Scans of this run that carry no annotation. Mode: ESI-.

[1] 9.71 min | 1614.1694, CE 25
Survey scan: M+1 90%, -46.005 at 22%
strong (>30%): 281.2485 283.2641 303.2328 744.5557 794.5709
medium (5-30%): 255.2328 480.3093 508.3414 804.5756
weak (<5%): 82.7275 88.2848 168.0423 224.0689 259.2430 854.5953

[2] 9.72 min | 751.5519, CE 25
strong (>30%): 283.2642 303.2328 329.2484 330.2520 751.5443
medium (5-30%): 259.2424 304.2363 438.2978 439.3047 465.3061 691.5529
weak (<5%): 125.0000 181.0270 241.2169 255.2323 285.2583 286.2622 301.2397 305.2401 420.2897 421.2901 464.3153

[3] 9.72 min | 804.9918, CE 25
strong (>30%): 255.2329 281.2486 744.5557
medium (5-30%): 282.2520 480.3093 745.5596
weak (<5%): 168.0426 256.2365

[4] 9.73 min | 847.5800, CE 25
strong (>30%): 87.0077 88.0029
medium (5-30%): 112.9841 121.9449 146.8138 271.7557 281.2489 283.2653 301.2219 303.2325 304.2362 453.0306 578.1915 744.5629 745.5615 795.5742 847.5744

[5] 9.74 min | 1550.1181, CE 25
strong (>30%): 283.2691 327.2328 328.2363 790.5400 791.5434
medium (5-30%): 140.0110 229.1964 277.2171 283.2366 284.2419 284.2677 480.3094 481.3141
weak (<5%): 78.9579 87.8371 87.9482 196.0376 279.2337 462.3012 740.5277 741.5295

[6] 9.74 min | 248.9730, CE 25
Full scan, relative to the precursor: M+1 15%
strong (>30%): 248.9730
weak (<5%): 248.9131 249.0351 249.1491

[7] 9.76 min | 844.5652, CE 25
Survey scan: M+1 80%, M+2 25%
strong (>30%): 283.2643 303.2328 794.5712
medium (5-30%): 259.2431 301.2094 508.3388
weak (<5%): 168.0428 224.0695 784.5744

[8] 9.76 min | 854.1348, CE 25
strong (>30%): 283.2641 303.2328 794.5710
medium (5-30%): 259.2434 508.3400
weak (<5%): 168.0425

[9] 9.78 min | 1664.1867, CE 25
strong (>30%): 283.2641 303.2327 794.5708 795.5742
medium (5-30%): 259.2429 284.2674 304.2360 508.3410
weak (<5%): 88.2847 88.3962 168.0424 509.3432 854.5939 855.5930

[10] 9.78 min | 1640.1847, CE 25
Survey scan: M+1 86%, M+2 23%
strong (>30%): 281.2483 283.2640 303.2328 770.5706 794.5721
medium (5-30%): 279.2329 508.3414 744.5564 820.5885
weak (<5%): 85.6187 88.2851 168.0420 255.2332 259.2426 281.2123 301.2094 329.2491 490.3300 506.3271 795.5637 830.5946 854.5930

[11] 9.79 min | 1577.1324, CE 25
strong (>30%): 283.2697 327.2327 328.2360 790.5401 791.5423
medium (5-30%): 140.0106 196.0372 255.2334 283.2375 284.2722 301.2285 331.2641 332.2686 480.3100 481.3107 766.5406 767.5443
weak (<5%): 78.9578 87.8376 87.9490 229.1965 256.2345

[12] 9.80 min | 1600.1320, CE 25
strong (>30%): 283.2694 327.2327 790.5391
medium (5-30%): 283.2373 480.3095
weak (<5%): 78.9578 87.8369 140.0109 196.0374 229.1958 462.2989

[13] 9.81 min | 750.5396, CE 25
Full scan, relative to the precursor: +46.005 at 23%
strong (>30%): 303.2329 329.2482 750.5399
medium (5-30%): 152.9951 255.2323 256.2367 259.2421 283.2643 284.2675 301.2194 304.2375 464.3135
weak (<5%): 78.9580 110.9409 151.8845 241.2150 285.2589 420.2823 436.0419 438.2986 446.3034 690.5443

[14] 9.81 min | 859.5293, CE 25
strong (>30%): 283.2699 327.2331 328.2365 791.5428
medium (5-30%): 140.0114 283.2368 284.2731 303.2338 304.2366 305.2380 306.2427 480.3095 481.3122 799.5868
weak (<5%): 87.9491 196.0383 229.1964 230.2008 285.2714 301.2375 797.5802 798.5755

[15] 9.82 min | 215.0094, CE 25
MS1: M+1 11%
strong (>30%): 215.0093
weak (<5%): 214.9599 215.1277

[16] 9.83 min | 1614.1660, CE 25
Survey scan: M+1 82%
strong (>30%): 281.2484 283.2643 303.2327 744.5551 794.5707
medium (5-30%): 255.2330 508.3403
weak (<5%): 78.9577 82.7279 88.2854 168.0423 259.2432 281.2121 301.2086 301.2473 480.3095 794.7430 795.5688 804.5692 854.5958

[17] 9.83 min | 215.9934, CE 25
strong (>30%): 215.9932
weak (<5%): 144.0084

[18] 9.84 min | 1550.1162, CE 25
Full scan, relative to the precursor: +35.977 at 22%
strong (>30%): 283.2699 327.2328 790.5396
medium (5-30%): 283.2373 480.3095
weak (<5%): 87.8368 140.0114 196.0375 229.1963 462.2986

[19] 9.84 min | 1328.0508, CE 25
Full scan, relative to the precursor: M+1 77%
strong (>30%): 283.2698 327.2328 790.5396
medium (5-30%): 283.2372 480.3096
weak (<5%): 140.0109 196.0374 229.1958 462.3000

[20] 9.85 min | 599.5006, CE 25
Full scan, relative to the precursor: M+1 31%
strong (>30%): 91.8347 98.2816 192.2312 264.4240 301.2118 559.0126

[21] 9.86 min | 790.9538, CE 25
strong (>30%): 283.2695 327.2329
medium (5-30%): 140.0110 196.0377 229.1957 283.2368 284.2672 328.2359 480.3097
weak (<5%): 78.9579 191.1799 284.2410 462.2993 481.3137

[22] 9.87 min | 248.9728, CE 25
strong (>30%): 248.9729
weak (<5%): 249.0356 249.1497

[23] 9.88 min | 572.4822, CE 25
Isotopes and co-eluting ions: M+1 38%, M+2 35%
strong (>30%): 301.2219 308.7707 572.4850
medium (5-30%): 76.3275

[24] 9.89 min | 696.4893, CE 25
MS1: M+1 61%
strong (>30%): 115.9197 158.9746
medium (5-30%): 100.9324 160.8919 301.2000 301.2352
weak (<5%): 83.0978 100.9120 284.0091 545.9593

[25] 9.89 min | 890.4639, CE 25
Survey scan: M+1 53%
strong (>30%): 283.2663 546.2284 830.4163 872.4528 890.4514
medium (5-30%): 78.9578 141.9593 148.9760 152.9948 179.8913 180.8998 196.0384 196.8944 301.2081 301.2426 327.2324 363.0931 419.2580 448.7451 463.1599 588.1934 830.5679

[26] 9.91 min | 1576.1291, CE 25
strong (>30%): 283.2695 327.2329 790.5396
medium (5-30%): 140.0109 283.2368 303.2328 480.3092 766.5420
weak (<5%): 78.9578 87.8368 196.0369 229.1952 301.2238 462.2999

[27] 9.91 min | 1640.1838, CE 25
strong (>30%): 279.2327 283.2640 303.2328 770.5705 794.5709
medium (5-30%): 259.2419 281.2487 508.3408 830.5902
weak (<5%): 85.6180 88.2848 168.0418 224.0688 283.2281 301.1985 301.2419 307.2634 490.3336 771.5654 854.5903

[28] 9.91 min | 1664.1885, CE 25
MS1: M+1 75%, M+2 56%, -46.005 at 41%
strong (>30%): 283.2644 303.2327 794.5708
medium (5-30%): 259.2428 279.2321 508.3380
weak (<5%): 88.2850 224.0687 283.2321 301.2083 327.2323 770.5679 818.5693 854.5887 1442.2112

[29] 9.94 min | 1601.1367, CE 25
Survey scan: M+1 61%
strong (>30%): 283.2698 327.2336 790.5343 791.5390
medium (5-30%): 100.2799 100.5683 115.5207 130.5383 140.0110 236.8019 283.2351 284.2693 328.2367 503.9576 1477.1517

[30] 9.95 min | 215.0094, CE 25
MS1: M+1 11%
strong (>30%): 215.0093
weak (<5%): 215.0583 215.1282

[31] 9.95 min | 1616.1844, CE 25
strong (>30%): 279.2327 770.5698
medium (5-30%): 283.2639 508.3407 830.5926
weak (<5%): 85.6181

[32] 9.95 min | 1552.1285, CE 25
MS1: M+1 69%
strong (>30%): 283.2641 303.2327 766.5395
medium (5-30%): 259.2430 480.3099
weak (<5%): 85.1701 140.0108 196.0371 331.2643

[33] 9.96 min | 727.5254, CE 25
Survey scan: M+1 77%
strong (>30%): 279.2328
medium (5-30%): 280.2351 281.2472 283.2639 727.5339
weak (<5%): 125.0004 129.0582 288.1702 319.7594 465.3000 583.6171

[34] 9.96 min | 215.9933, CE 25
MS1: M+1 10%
strong (>30%): 215.9932
weak (<5%): 144.0082

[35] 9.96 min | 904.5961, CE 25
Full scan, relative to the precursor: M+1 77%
strong (>30%): 279.2325 283.2643 742.5392 904.5949
medium (5-30%): 419.2572 480.3094
weak (<5%): 152.9948 196.0397 236.9493 301.2019 301.2401 415.2253 462.2923 547.1788 715.3934

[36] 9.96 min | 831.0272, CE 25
strong (>30%): 279.2327 283.2639 770.5704
medium (5-30%): 280.2360 284.2674 508.3399 771.5737
weak (<5%): 168.0425

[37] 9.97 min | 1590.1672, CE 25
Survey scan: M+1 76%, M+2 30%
strong (>30%): 279.2328 281.2483 283.2647 744.5553 770.5709
medium (5-30%): 255.2330 301.2318 480.3095 804.5713 830.5898
weak (<5%): 78.6708 82.7282 85.6186 244.7576 280.2375 281.2131 508.3384 742.5414 743.5414 770.7316 771.5674 1435.6127

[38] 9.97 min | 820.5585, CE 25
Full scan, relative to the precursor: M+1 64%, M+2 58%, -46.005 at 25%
strong (>30%): 279.2328 283.2643 770.5701
medium (5-30%): 303.2329 329.2494 508.3418
weak (<5%): 168.0418 770.7325

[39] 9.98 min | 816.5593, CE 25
strong (>30%): 279.2330 283.2425 309.2800 327.2329 756.5514 816.5626
medium (5-30%): 110.9421 120.8424 140.0108 146.8183 196.0371 269.2495 281.2472 301.2228 329.2498 418.4242 506.3254 659.5772

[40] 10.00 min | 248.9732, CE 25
strong (>30%): 248.9730
weak (<5%): 248.9119 249.0359 249.1493

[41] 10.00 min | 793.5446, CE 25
strong (>30%): 255.2328 269.2487 270.2525 328.2356 329.2412 331.2649 332.2677 733.5588 793.5491
medium (5-30%): 140.0111 168.0420 256.2365 281.2484 282.2511 283.2685 284.2401 284.2668 285.2688 327.2328 330.2459 481.3093 482.3102

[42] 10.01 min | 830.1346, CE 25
strong (>30%): 279.2329 283.2641 770.5707
medium (5-30%): 508.3405
weak (<5%): 168.0425

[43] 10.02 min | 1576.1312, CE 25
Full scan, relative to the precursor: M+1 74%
strong (>30%): 283.2699 327.2328 790.5394
medium (5-30%): 283.2373 301.2080 480.3093
weak (<5%): 87.8367 140.0107 196.0369 229.1957 303.2330 462.2974 730.5941

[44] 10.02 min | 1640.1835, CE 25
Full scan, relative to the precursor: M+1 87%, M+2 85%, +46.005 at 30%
strong (>30%): 279.2330 283.2643 303.2329 770.5706 794.5701
medium (5-30%): 508.3391
weak (<5%): 85.6186 88.2852 88.2908 168.0423 259.2433 301.2303 770.7314 771.5651 793.6227 830.5963 854.5955 1617.8474

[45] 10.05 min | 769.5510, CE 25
strong (>30%): 284.2678 303.2329 304.2363 305.2394 769.5497
medium (5-30%): 140.0110 260.2466 283.2641 285.2707 286.2728 306.2424 481.3130 482.3165 483.3203
weak (<5%): 196.0385 259.2438 261.2498 279.2326 301.2399

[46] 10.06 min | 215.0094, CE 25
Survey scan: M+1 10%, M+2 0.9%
strong (>30%): 215.0093
weak (<5%): 214.9608 214.9703 215.0579 215.1276

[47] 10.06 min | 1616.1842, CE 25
strong (>30%): 279.2328 770.5705
medium (5-30%): 283.2641 508.3417 830.5938
weak (<5%): 85.6181 168.0422

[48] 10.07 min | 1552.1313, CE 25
strong (>30%): 283.2641 303.2327 766.5393
medium (5-30%): 259.2430 480.3093
weak (<5%): 85.1702 140.0109

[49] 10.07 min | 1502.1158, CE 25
strong (>30%): 255.2326 281.2484 716.5244
medium (5-30%): 452.2770
weak (<5%): 79.6131 140.0108 253.2168 301.2096 303.2328

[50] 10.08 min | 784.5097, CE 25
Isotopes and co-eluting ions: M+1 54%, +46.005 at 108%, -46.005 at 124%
strong (>30%): 255.2327 281.2485 716.5253
medium (5-30%): 301.2205 349.2761 452.2820
weak (<5%): 140.0109 188.1571 253.2177 256.2368 281.2131 283.2669 433.6691 455.7728 577.8215 593.0345 737.1536

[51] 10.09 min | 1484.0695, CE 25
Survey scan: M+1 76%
strong (>30%): 281.2484 283.2642 303.2328 716.5251 766.5394
medium (5-30%): 253.2170 255.2328 480.3100
weak (<5%): 78.9578 140.0112 196.0376 259.2434 452.2769

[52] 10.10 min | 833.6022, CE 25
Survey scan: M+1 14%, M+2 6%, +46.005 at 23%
strong (>30%): 279.2329 280.2362 281.2390 773.5803
medium (5-30%): 282.2428 283.2643 284.2677 285.2703 771.5721 772.5772
weak (<5%): 85.9523 168.0427 286.2729 509.3452 510.3466 511.3467 773.4150 773.7487 833.5952

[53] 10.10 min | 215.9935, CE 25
strong (>30%): 215.9931
weak (<5%): 144.0080

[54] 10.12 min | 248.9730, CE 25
strong (>30%): 248.9730
weak (<5%): 249.0355 249.1494

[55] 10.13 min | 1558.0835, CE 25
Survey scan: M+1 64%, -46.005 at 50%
strong (>30%): 283.2660 303.2329 327.2326 766.5378 790.5401
medium (5-30%): 140.0108 259.2427 284.2677 304.2366 305.2390 480.3095 767.5422 768.5450
weak (<5%): 85.1706 196.0381 427.7163 1347.8453

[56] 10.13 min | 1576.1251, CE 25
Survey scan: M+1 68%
strong (>30%): 283.2644 303.2330 766.5403
medium (5-30%): 259.2426 480.3105
weak (<5%): 85.1706 140.0114 143.0453 149.5051 162.3225 189.1460 196.0388 237.6767 274.7545 301.2103 301.2464 304.2348 766.7026 767.5515 790.5351 1097.5188 1477.6512

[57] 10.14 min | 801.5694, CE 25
strong (>30%): 279.2318 283.2648 301.2361 307.2641 801.5729
medium (5-30%): 110.9428 152.9954 280.2366 301.1923 311.2991 321.2073 397.8294

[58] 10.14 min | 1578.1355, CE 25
strong (>30%): 283.2639 303.2327 304.2364 766.5400 767.5463
medium (5-30%): 284.2687 301.2285 329.2514 349.2763 480.3110 723.4973 768.5496 792.5538 810.5357
weak (<5%): 78.9580 98.2759 140.0116 177.4459 259.2437 430.1159 481.3138 646.1813

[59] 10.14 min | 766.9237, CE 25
strong (>30%): 283.2641 303.2328
medium (5-30%): 259.2431 304.2362 480.3097
weak (<5%): 140.0108 196.0376 284.2680

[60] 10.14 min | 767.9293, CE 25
strong (>30%): 283.2642 284.2675 303.2328 304.2362
medium (5-30%): 140.0110 259.2432 260.2463 480.3098 481.3130
weak (<5%): 196.0370 305.2392

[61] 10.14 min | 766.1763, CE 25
strong (>30%): 283.2641 303.2328
medium (5-30%): 259.2430 480.3092
weak (<5%): 140.0109 196.0380

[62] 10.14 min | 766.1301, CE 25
strong (>30%): 283.2642 303.2328
medium (5-30%): 259.2430 480.3095
weak (<5%): 140.0109 196.0378

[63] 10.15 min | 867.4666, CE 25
strong (>30%): 807.4279 867.4667
medium (5-30%): 78.9577 141.9593 152.9949 179.8910 196.8929 283.2642 284.2678 303.2325 304.2368 331.2634 546.2329 547.2321 765.5305 807.6028 849.4539
weak (<5%): 332.2675 419.2554 545.2158 712.3242 824.4315

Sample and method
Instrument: Thermo Q Exactive Plus Orbitrap
Method: negative mode, reversed phase C18
Run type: pooled QC
This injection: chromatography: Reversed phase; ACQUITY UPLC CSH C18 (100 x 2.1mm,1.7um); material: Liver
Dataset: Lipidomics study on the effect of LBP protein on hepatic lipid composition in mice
